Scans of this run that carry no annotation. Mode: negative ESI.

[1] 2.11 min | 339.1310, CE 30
#m/z	I
177.019	1.00
145.467	0.04
133.030	0.12

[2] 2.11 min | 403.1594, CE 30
#m/z	I
149.098	1.00

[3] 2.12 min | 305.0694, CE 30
#m/z	I
140.048	1.00

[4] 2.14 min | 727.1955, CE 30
#m/z	I
345.104	0.22
199.026	0.97
175.023	1.00

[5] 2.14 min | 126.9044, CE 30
#m/z	I
124.873	1.00

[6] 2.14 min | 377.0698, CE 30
#m/z	I
179.033	0.75
177.017	0.47
135.592	0.17
135.045	1.00

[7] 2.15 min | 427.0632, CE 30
#m/z	I
391.070	0.62
201.016	0.25
179.034	0.92
135.045	1.00

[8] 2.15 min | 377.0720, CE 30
#m/z	I
179.035	0.90
177.018	0.49
135.046	1.00
133.030	0.39

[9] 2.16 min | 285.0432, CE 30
#m/z	I
120.995	1.00
119.049	0.88

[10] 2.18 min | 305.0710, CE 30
#m/z	I
163.113	0.42
140.048	1.00
105.074	0.29

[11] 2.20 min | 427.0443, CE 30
#m/z	I
391.064	0.67
179.034	0.91
135.044	1.00

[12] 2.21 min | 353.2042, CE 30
#m/z	I
191.056	0.54
179.035	0.37
173.045	0.46
161.024	0.06
155.034	0.09
137.024	0.04
135.045	1.00
134.037	0.04
111.044	0.08

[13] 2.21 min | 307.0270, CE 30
#m/z	I
119.050	1.00

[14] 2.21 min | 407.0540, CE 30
#m/z	I
287.095	0.59
207.052	1.00

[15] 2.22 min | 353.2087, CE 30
#m/z	I
191.056	0.65
179.035	0.38
173.045	0.72
161.025	0.04
142.977	0.05
137.024	0.04
135.045	1.00
134.036	0.08
111.045	0.05
111.008	0.04
109.029	0.05

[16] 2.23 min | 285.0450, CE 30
#m/z	I
120.996	0.28
119.050	1.00

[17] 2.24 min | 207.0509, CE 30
#m/z	I
109.029	1.00

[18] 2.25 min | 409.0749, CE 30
#m/z	I
201.016	0.99
135.043	1.00

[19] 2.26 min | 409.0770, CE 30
#m/z	I
201.017	1.00

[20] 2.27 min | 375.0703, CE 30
#m/z	I
177.019	1.00

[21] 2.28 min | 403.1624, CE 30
#m/z	I
161.095	1.00

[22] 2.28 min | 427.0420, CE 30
#m/z	I
201.015	0.48
179.035	1.00

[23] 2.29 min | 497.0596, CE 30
#m/z	I
479.052	1.00
343.026	0.45

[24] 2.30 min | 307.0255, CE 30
#m/z	I
119.050	1.00

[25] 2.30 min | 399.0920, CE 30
#m/z	I
135.045	1.00

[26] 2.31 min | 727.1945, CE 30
#m/z	I
217.034	1.00

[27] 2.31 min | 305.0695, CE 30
#m/z	I
163.114	1.00

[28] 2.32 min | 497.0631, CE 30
#m/z	I
343.037	1.00

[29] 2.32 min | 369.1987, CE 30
#m/z	I
207.142	0.03
207.051	1.00
189.044	0.02
179.038	0.02
147.030	0.02
135.045	0.02
129.019	0.08
127.040	0.04
109.029	0.04
101.024	0.01

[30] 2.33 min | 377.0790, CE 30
#m/z	I
135.044	1.00

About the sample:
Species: Ipomoea batatas
Acquired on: Shimadzu LCMS-9030
Sample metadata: extract: 80% methanol; method: reversed-phase C18, negative mode, Shimadzu LCMS-9030 qTOF; strain: Blesbok; material: leaves; sample source: leaves Biological Replication; number: 3
Project: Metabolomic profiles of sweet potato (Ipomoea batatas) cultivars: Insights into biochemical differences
